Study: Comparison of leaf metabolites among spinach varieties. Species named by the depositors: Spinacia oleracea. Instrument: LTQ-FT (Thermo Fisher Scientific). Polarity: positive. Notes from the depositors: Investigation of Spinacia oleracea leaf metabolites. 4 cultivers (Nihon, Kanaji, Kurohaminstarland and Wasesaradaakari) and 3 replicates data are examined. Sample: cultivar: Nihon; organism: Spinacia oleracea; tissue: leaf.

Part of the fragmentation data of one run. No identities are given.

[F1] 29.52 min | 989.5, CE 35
data <- data.frame(masses = c(438.6, 456.6, 654.3, 793.3, 855.2, 861.0, 869.2, 961.5),
  heights = c(559, 345, 999, 384, 345, 250, 224, 313))

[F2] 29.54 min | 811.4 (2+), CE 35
data <- data.frame(masses = c(665.7, 666.5, 680.2, 681.0, 722.7, 723.4, 728.1, 736.9, 737.9, 788.3, 788.9, 793.1, 793.8, 794.4, 1065.4, 1066.5, 1164.4, 1165.5, 1166.6, 1221.7, 1222.7, 1223.7),
  heights = c(50, 92, 407, 131, 110, 41, 54, 999, 59, 103, 51, 32, 47, 57, 34, 47, 51, 147, 82, 37, 49, 41))

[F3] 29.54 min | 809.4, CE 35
data <- data.frame(masses = c(368.4, 379.3, 436.2, 516.4, 679.9, 680.7, 681.5, 697.4, 715.6, 721.6, 731.5, 734.8, 763.4, 764.4, 775.5, 779.8, 780.4, 781.4, 789.8, 791.3, 792.3, 795.7),
  heights = c(133, 130, 89, 91, 145, 167, 263, 151, 217, 327, 109, 206, 111, 93, 115, 175, 999, 580, 154, 571, 297, 93))

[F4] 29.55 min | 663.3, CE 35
data <- data.frame(masses = c(401.1, 448.2, 474.2, 492.0, 506.1, 571.2, 587.3, 595.3, 603.3, 613.1, 627.2, 631.1),
  heights = c(43, 152, 105, 91, 235, 43, 55, 75, 33, 141, 74, 999))

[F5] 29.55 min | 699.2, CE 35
data <- data.frame(masses = c(260.1, 314.0, 331.1, 332.2, 347.1, 353.0),
  heights = c(83, 42, 63, 39, 999, 143))

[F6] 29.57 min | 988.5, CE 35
data <- data.frame(masses = c(454.5, 555.0, 687.0, 788.9, 825.5, 826.2),
  heights = c(490, 287, 384, 343, 999, 944))

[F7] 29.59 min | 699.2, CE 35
data <- data.frame(masses = c(260.1, 314.1, 331.1, 332.1, 347.1, 353.0),
  heights = c(85, 48, 56, 32, 999, 135))

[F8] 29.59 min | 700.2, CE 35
data <- data.frame(masses = c(260.1, 261.2, 314.1, 315.2, 331.1, 332.1, 333.0, 347.1, 348.1, 353.0, 354.1),
  heights = c(105, 82, 52, 57, 63, 99, 36, 999, 946, 144, 149))

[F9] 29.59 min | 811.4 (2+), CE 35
data <- data.frame(masses = c(439.0, 666.2, 667.0, 680.2, 681.0, 722.7, 723.4, 728.1, 736.9, 737.9, 788.5, 793.7, 994.4, 1065.6, 1066.5, 1067.5, 1164.4, 1165.5, 1166.6, 1221.8, 1222.6),
  heights = c(37, 140, 48, 538, 196, 154, 40, 59, 999, 54, 235, 125, 33, 38, 59, 39, 76, 180, 75, 57, 94))

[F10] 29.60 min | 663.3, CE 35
data <- data.frame(masses = c(401.1, 448.2, 474.1, 491.9, 506.1, 587.2, 595.2, 603.2, 613.2, 627.2, 631.1),
  heights = c(50, 156, 100, 102, 227, 55, 75, 33, 174, 73, 999))

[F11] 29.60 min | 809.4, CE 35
data <- data.frame(masses = c(327.5, 379.3, 394.1, 504.3, 535.3, 544.7, 645.6, 664.6, 679.3, 680.4, 681.4, 697.5, 711.7, 748.4, 763.4, 764.4, 766.2, 780.3, 781.5, 790.2, 791.4, 792.3),
  heights = c(104, 77, 88, 83, 78, 126, 113, 83, 123, 391, 247, 214, 70, 114, 119, 325, 97, 999, 399, 167, 685, 123))

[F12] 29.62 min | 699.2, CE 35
data <- data.frame(masses = c(260.1, 314.1, 331.1, 332.1, 347.2, 353.0),
  heights = c(94, 53, 56, 46, 999, 160))

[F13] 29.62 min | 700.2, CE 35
data <- data.frame(masses = c(260.1, 261.1, 314.2, 315.2, 331.1, 332.1, 333.0, 347.1, 348.1, 353.1, 354.1),
  heights = c(93, 63, 49, 33, 66, 95, 37, 999, 903, 164, 125))

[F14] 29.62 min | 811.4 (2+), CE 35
data <- data.frame(masses = c(666.2, 680.2, 680.9, 722.9, 727.9, 728.5, 736.9, 738.0, 788.5, 794.0, 995.5, 1065.5, 1066.5, 1164.5, 1165.5, 1166.6, 1222.5),
  heights = c(101, 436, 91, 138, 32, 37, 999, 47, 167, 50, 37, 35, 66, 65, 155, 52, 67))

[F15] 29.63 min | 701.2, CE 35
data <- data.frame(masses = c(260.1, 261.1, 262.1, 291.1, 299.2, 314.1, 315.1, 316.2, 317.1, 331.1, 332.1, 333.1, 334.1, 347.1, 348.1, 349.1, 353.0, 354.1, 355.1),
  heights = c(123, 92, 51, 38, 32, 45, 53, 38, 31, 82, 90, 102, 36, 999, 928, 940, 159, 125, 129))

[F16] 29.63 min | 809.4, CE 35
data <- data.frame(masses = c(368.3, 379.1, 396.3, 397.2, 492.2, 584.1, 612.5, 635.5, 671.3, 678.9, 680.2, 681.2, 697.7, 698.5, 713.4, 764.3, 776.4, 780.3, 781.4, 790.5, 791.4, 792.4),
  heights = c(52, 129, 102, 56, 51, 70, 51, 57, 55, 149, 274, 106, 54, 78, 160, 61, 54, 999, 382, 215, 410, 72))

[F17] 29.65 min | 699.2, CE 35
data <- data.frame(masses = c(260.1, 314.2, 331.1, 332.2, 347.1, 353.1),
  heights = c(78, 45, 55, 35, 999, 156))

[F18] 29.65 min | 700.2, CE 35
data <- data.frame(masses = c(260.1, 261.2, 314.1, 315.1, 331.1, 332.0, 333.1, 347.1, 348.1, 353.0, 354.0),
  heights = c(114, 63, 46, 49, 62, 92, 48, 999, 994, 160, 138))

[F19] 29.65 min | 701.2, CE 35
data <- data.frame(masses = c(260.1, 261.2, 262.2, 299.1, 314.1, 315.1, 316.2, 331.0, 332.1, 333.1, 334.2, 347.2, 348.1, 349.2, 353.0, 354.1, 355.1),
  heights = c(117, 68, 51, 38, 45, 49, 35, 58, 106, 76, 42, 999, 860, 933, 152, 151, 159))

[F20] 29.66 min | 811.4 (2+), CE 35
data <- data.frame(masses = c(308.2, 666.4, 680.4, 722.8, 728.4, 736.9, 737.9, 788.3, 788.9, 794.0, 995.4, 1065.4, 1066.5, 1164.5, 1165.5, 1166.7, 1221.6, 1222.6),
  heights = c(31, 141, 571, 111, 43, 999, 50, 116, 45, 44, 33, 35, 51, 57, 167, 42, 34, 75))

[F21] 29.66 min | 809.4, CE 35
data <- data.frame(masses = c(240.1, 368.8, 396.3, 492.1, 521.2, 544.0, 583.1, 652.2, 678.8, 679.9, 680.5, 681.2, 697.4, 735.9, 745.9, 763.5, 772.4, 774.4, 780.3, 781.4, 789.9, 791.5),
  heights = c(103, 69, 68, 162, 77, 82, 85, 108, 128, 150, 365, 104, 90, 82, 149, 118, 68, 109, 999, 391, 74, 181))

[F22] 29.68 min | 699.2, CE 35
data <- data.frame(masses = c(260.1, 314.1, 331.1, 332.1, 335.0, 347.1, 353.0),
  heights = c(90, 45, 66, 37, 32, 999, 161))

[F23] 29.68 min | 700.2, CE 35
data <- data.frame(masses = c(260.1, 261.1, 314.1, 315.1, 331.1, 332.1, 333.1, 335.0, 347.1, 348.1, 353.0, 354.1),
  heights = c(107, 80, 62, 49, 62, 100, 44, 31, 964, 999, 158, 144))

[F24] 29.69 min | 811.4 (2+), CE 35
data <- data.frame(masses = c(666.2, 680.2, 680.9, 722.9, 728.1, 736.9, 737.8, 788.6, 793.2, 794.1, 995.5, 1065.4, 1066.5, 1164.5, 1165.5, 1166.6, 1221.5, 1222.6, 1223.5),
  heights = c(130, 411, 112, 131, 56, 999, 60, 207, 40, 61, 34, 40, 67, 77, 151, 57, 33, 46, 33))

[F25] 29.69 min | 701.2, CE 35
data <- data.frame(masses = c(260.1, 261.2, 262.2, 291.2, 299.1, 314.2, 315.1, 316.2, 317.1, 331.1, 332.1, 333.1, 334.1, 335.0, 347.1, 348.1, 349.1, 353.0, 354.0, 355.1),
  heights = c(116, 74, 55, 31, 34, 57, 44, 32, 36, 67, 95, 97, 33, 35, 999, 901, 873, 116, 135, 117))

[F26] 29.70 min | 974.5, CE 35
data <- data.frame(masses = c(794.0, 831.3, 937.7),
  heights = c(420, 999, 317))

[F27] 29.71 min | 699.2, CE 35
data <- data.frame(masses = c(260.1, 314.1, 331.0, 332.1, 347.1, 353.0),
  heights = c(84, 42, 64, 43, 999, 131))

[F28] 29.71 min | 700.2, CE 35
data <- data.frame(masses = c(260.1, 261.1, 314.1, 315.1, 331.0, 332.1, 333.1, 335.1, 347.1, 348.1, 353.0, 354.0),
  heights = c(92, 62, 51, 49, 70, 87, 34, 30, 999, 928, 145, 130))

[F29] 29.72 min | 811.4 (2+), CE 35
data <- data.frame(masses = c(666.2, 680.2, 681.0, 722.8, 723.5, 728.3, 736.4, 737.1, 788.5, 793.6, 1065.5, 1066.5, 1067.5, 1164.5, 1165.5, 1166.6, 1221.6, 1222.5),
  heights = c(147, 521, 79, 108, 37, 52, 202, 999, 214, 88, 40, 87, 33, 66, 159, 50, 37, 85))

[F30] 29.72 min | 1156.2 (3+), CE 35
data <- data.frame(masses = c(1065.0, 1078.4, 1085.7, 1093.3, 1094.2, 1107.4, 1108.7, 1115.5, 1117.0, 1117.7, 1120.3, 1121.9, 1123.3, 1126.7, 1132.2, 1133.0, 1135.2, 1141.1, 1396.0, 1501.9, 1502.7, 1551.9),
  heights = c(147, 120, 219, 170, 162, 166, 279, 119, 224, 393, 109, 112, 999, 571, 144, 125, 173, 365, 166, 225, 136, 145))

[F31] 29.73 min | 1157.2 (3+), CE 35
data <- data.frame(masses = c(1061.7, 1064.6, 1079.3, 1088.8, 1094.1, 1102.2, 1105.8, 1111.9, 1113.1, 1114.3, 1115.2, 1117.1, 1117.9, 1121.2, 1123.7, 1127.0, 1132.8, 1135.8, 1141.6, 1396.1, 1502.9, 1640.5),
  heights = c(125, 122, 252, 124, 512, 166, 118, 322, 161, 250, 220, 134, 566, 306, 999, 783, 160, 377, 330, 129, 370, 160))

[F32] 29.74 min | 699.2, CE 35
data <- data.frame(masses = c(260.0, 314.1, 331.1, 332.1, 347.1, 353.1),
  heights = c(91, 42, 62, 44, 999, 152))

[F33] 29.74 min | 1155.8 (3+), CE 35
data <- data.frame(masses = c(1056.0, 1068.1, 1074.4, 1079.7, 1084.5, 1087.7, 1088.4, 1094.2, 1103.2, 1108.6, 1111.4, 1113.7, 1117.3, 1120.4, 1123.2, 1126.7, 1132.3, 1135.7, 1140.6, 1141.5, 1502.0, 1639.9),
  heights = c(291, 233, 428, 250, 331, 267, 224, 313, 252, 306, 245, 266, 253, 254, 984, 999, 360, 401, 234, 257, 474, 222))

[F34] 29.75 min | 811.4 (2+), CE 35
data <- data.frame(masses = c(666.2, 680.0, 680.7, 722.9, 728.1, 736.3, 737.0, 788.6, 793.4, 794.0, 1066.6, 1164.5, 1165.5, 1166.5, 1222.5),
  heights = c(146, 157, 435, 142, 50, 100, 999, 218, 31, 45, 65, 78, 153, 48, 70))

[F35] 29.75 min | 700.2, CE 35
data <- data.frame(masses = c(260.1, 261.1, 314.1, 315.1, 331.1, 332.1, 333.1, 336.1, 347.1, 348.1, 353.0, 354.2),
  heights = c(107, 111, 42, 50, 69, 98, 34, 33, 999, 986, 174, 155))

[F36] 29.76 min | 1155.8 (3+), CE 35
data <- data.frame(masses = c(1047.2, 1054.2, 1067.9, 1073.0, 1093.3, 1099.5, 1103.0, 1107.0, 1108.3, 1111.3, 1113.6, 1116.3, 1117.0, 1117.8, 1120.5, 1122.8, 1126.1, 1141.0, 1394.9, 1404.2, 1416.7, 1501.6),
  heights = c(230, 268, 195, 295, 437, 255, 436, 244, 180, 378, 208, 206, 999, 277, 655, 629, 775, 239, 353, 185, 228, 331))

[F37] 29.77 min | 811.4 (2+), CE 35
data <- data.frame(masses = c(456.2, 666.1, 666.8, 680.2, 680.9, 722.7, 728.0, 736.4, 737.0, 737.9, 788.3, 789.1, 793.6, 801.9, 995.4, 1065.4, 1066.4, 1164.5, 1165.5, 1166.7, 1221.7, 1222.6),
  heights = c(33, 125, 49, 539, 186, 116, 36, 224, 999, 55, 163, 68, 142, 35, 35, 50, 91, 125, 198, 65, 64, 79))

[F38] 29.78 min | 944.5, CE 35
data <- data.frame(masses = c(407.2, 439.0, 724.6, 830.3, 864.7, 866.6),
  heights = c(208, 228, 698, 279, 999, 66))

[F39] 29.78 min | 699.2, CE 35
data <- data.frame(masses = c(260.1, 314.2, 331.0, 332.1, 347.1, 353.0),
  heights = c(89, 49, 71, 42, 999, 142))

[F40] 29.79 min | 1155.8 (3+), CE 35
data <- data.frame(masses = c(1026.2, 1045.0, 1055.1, 1088.0, 1093.2, 1097.4, 1101.8, 1108.3, 1112.8, 1114.1, 1117.4, 1118.7, 1120.9, 1122.8, 1123.5, 1126.7, 1135.3, 1137.6, 1141.3, 1395.8, 1501.9, 1502.6),
  heights = c(161, 146, 240, 302, 274, 178, 174, 190, 187, 173, 547, 180, 195, 300, 717, 999, 540, 155, 236, 288, 364, 257))

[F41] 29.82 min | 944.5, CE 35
data <- data.frame(masses = c(533.4, 622.6, 673.8, 684.1, 746.2, 751.7, 844.0),
  heights = c(256, 704, 868, 179, 808, 319, 999))

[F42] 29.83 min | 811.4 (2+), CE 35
data <- data.frame(masses = c(666.2, 666.9, 680.2, 680.9, 722.8, 723.5, 727.8, 736.7, 737.5, 788.3, 789.0, 794.0, 802.3, 995.3, 1065.4, 1066.6, 1067.5, 1164.5, 1165.5, 1166.6, 1221.8, 1222.6),
  heights = c(159, 59, 616, 192, 150, 69, 38, 999, 447, 222, 106, 114, 35, 53, 31, 126, 34, 134, 252, 120, 55, 99))

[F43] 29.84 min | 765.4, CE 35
data <- data.frame(masses = c(230.1, 367.3, 426.2, 427.1, 540.1, 608.1, 615.7, 683.4, 705.4, 706.4, 711.4, 719.8, 747.6),
  heights = c(239, 322, 419, 676, 406, 676, 380, 906, 647, 230, 242, 603, 999))

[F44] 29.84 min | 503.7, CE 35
data <- data.frame(masses = c(164.4, 276.3, 283.2, 321.4, 323.3, 339.2, 340.9, 345.2, 357.1, 407.4, 415.6, 422.0, 423.3, 439.1, 456.9, 457.5, 459.3, 461.3, 467.1, 485.0, 486.2, 486.9),
  heights = c(147, 133, 529, 151, 200, 300, 224, 210, 182, 189, 241, 130, 234, 255, 849, 999, 413, 130, 224, 860, 591, 135))

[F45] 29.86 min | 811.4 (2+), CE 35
data <- data.frame(masses = c(666.2, 680.2, 681.0, 722.8, 723.5, 727.9, 736.9, 738.1, 787.9, 788.5, 793.4, 794.1, 995.4, 1065.5, 1066.5, 1164.4, 1165.5, 1166.5, 1222.6),
  heights = c(85, 487, 110, 99, 33, 56, 999, 32, 32, 183, 52, 53, 35, 32, 58, 78, 162, 49, 70))

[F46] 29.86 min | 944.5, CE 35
data <- data.frame(masses = c(520.4, 550.5, 850.6, 855.4, 926.1, 927.7),
  heights = c(736, 999, 695, 471, 887, 297))

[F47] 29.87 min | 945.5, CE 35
data <- data.frame(masses = c(634.3, 925.2, 927.2),
  heights = c(202, 999, 140))

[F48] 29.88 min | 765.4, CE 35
data <- data.frame(masses = c(271.2, 315.1, 316.3, 332.5, 405.0, 453.5, 511.2, 539.3, 542.7, 553.5, 588.8, 676.2, 693.7, 717.2, 733.3, 747.2),
  heights = c(175, 168, 46, 359, 103, 200, 206, 150, 137, 756, 97, 53, 595, 999, 142, 558))

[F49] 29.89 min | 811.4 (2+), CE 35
data <- data.frame(masses = c(666.2, 666.9, 679.9, 680.5, 722.8, 723.4, 727.9, 736.9, 738.0, 788.3, 793.3, 794.0, 995.5, 1065.4, 1066.5, 1164.7, 1165.6, 1166.5, 1221.7, 1222.5),
  heights = c(108, 34, 118, 413, 103, 33, 54, 999, 43, 120, 49, 70, 40, 31, 54, 66, 138, 48, 39, 65))

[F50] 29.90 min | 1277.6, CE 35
data <- data.frame(masses = c(1243.4),
  heights = c(999))

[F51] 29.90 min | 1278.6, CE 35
data <- data.frame(masses = c(1258.2),
  heights = c(999))

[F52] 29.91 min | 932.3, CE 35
data <- data.frame(masses = c(477.0, 574.8, 599.5, 658.4, 679.2, 681.6, 699.8, 752.1, 755.8, 759.6, 788.4, 799.5, 804.0, 828.1, 841.9, 855.5, 875.5, 879.7, 883.3, 896.2, 898.7, 905.6),
  heights = c(200, 173, 463, 159, 182, 878, 137, 231, 144, 154, 427, 276, 704, 659, 181, 300, 515, 300, 248, 571, 999, 506))

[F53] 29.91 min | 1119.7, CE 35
data <- data.frame(masses = c(362.9, 643.0, 753.3, 1026.1, 1101.4),
  heights = c(333, 393, 672, 442, 999))

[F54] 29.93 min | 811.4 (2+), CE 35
data <- data.frame(masses = c(666.2, 666.9, 680.2, 680.9, 722.8, 723.5, 727.8, 728.4, 736.8, 737.4, 788.3, 788.9, 793.6, 995.4, 1066.5, 1164.5, 1165.5, 1166.6, 1221.9, 1222.6, 1223.6),
  heights = c(116, 35, 492, 171, 158, 36, 40, 40, 999, 307, 172, 72, 105, 40, 83, 83, 159, 48, 55, 61, 37))

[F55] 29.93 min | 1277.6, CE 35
data <- data.frame(masses = c(1246.2),
  heights = c(999))

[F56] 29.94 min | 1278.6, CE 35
data <- data.frame(masses = c(1244.6, 1245.7, 1247.7),
  heights = c(999, 505, 534))

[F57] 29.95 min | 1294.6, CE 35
data <- data.frame(masses = c(821.9, 1189.5, 1276.6, 1293.1),
  heights = c(892, 999, 243, 586))

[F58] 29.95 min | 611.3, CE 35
data <- data.frame(masses = c(195.1, 196.2, 236.2, 237.3, 365.3, 366.3, 367.2, 368.2, 369.2, 370.3, 397.2, 398.2, 399.2, 436.2, 437.1, 438.2, 448.3, 449.2, 450.2, 578.4, 579.3, 593.1),
  heights = c(114, 92, 62, 59, 50, 73, 101, 57, 63, 72, 333, 767, 811, 53, 118, 97, 294, 705, 999, 82, 460, 72))

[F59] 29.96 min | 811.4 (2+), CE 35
data <- data.frame(masses = c(666.2, 666.9, 680.2, 681.1, 723.0, 728.1, 736.7, 737.5, 788.5, 793.6, 802.2, 994.4, 995.5, 1065.5, 1066.6, 1164.5, 1165.5, 1166.6, 1221.6, 1222.5, 1223.5),
  heights = c(202, 45, 548, 156, 160, 96, 999, 349, 249, 138, 36, 31, 37, 39, 76, 75, 180, 65, 40, 79, 32))

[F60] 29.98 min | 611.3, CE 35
data <- data.frame(masses = c(195.2, 196.2, 236.1, 237.1, 365.2, 366.2, 367.1, 368.2, 369.3, 370.3, 397.3, 398.2, 399.2, 437.2, 438.2, 448.3, 449.2, 450.2, 578.2, 579.3, 593.3, 594.2),
  heights = c(108, 84, 48, 65, 65, 112, 111, 48, 78, 61, 289, 718, 782, 98, 101, 272, 739, 999, 72, 473, 65, 47))

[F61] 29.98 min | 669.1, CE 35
data <- data.frame(masses = c(230.1, 241.1, 259.1, 269.1, 305.1, 314.1, 323.0, 331.1, 332.1, 347.1),
  heights = c(57, 35, 39, 98, 34, 37, 117, 57, 36, 999))

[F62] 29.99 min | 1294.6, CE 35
data <- data.frame(masses = c(791.7),
  heights = c(999))

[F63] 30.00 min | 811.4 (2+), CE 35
data <- data.frame(masses = c(666.6, 680.2, 681.0, 722.7, 723.4, 728.1, 736.8, 737.4, 788.3, 789.0, 793.6, 794.4, 995.5, 1065.4, 1066.5, 1164.5, 1165.5, 1166.6, 1221.6, 1222.5),
  heights = c(147, 612, 115, 135, 79, 79, 999, 267, 181, 92, 106, 32, 33, 54, 95, 104, 163, 69, 34, 105))
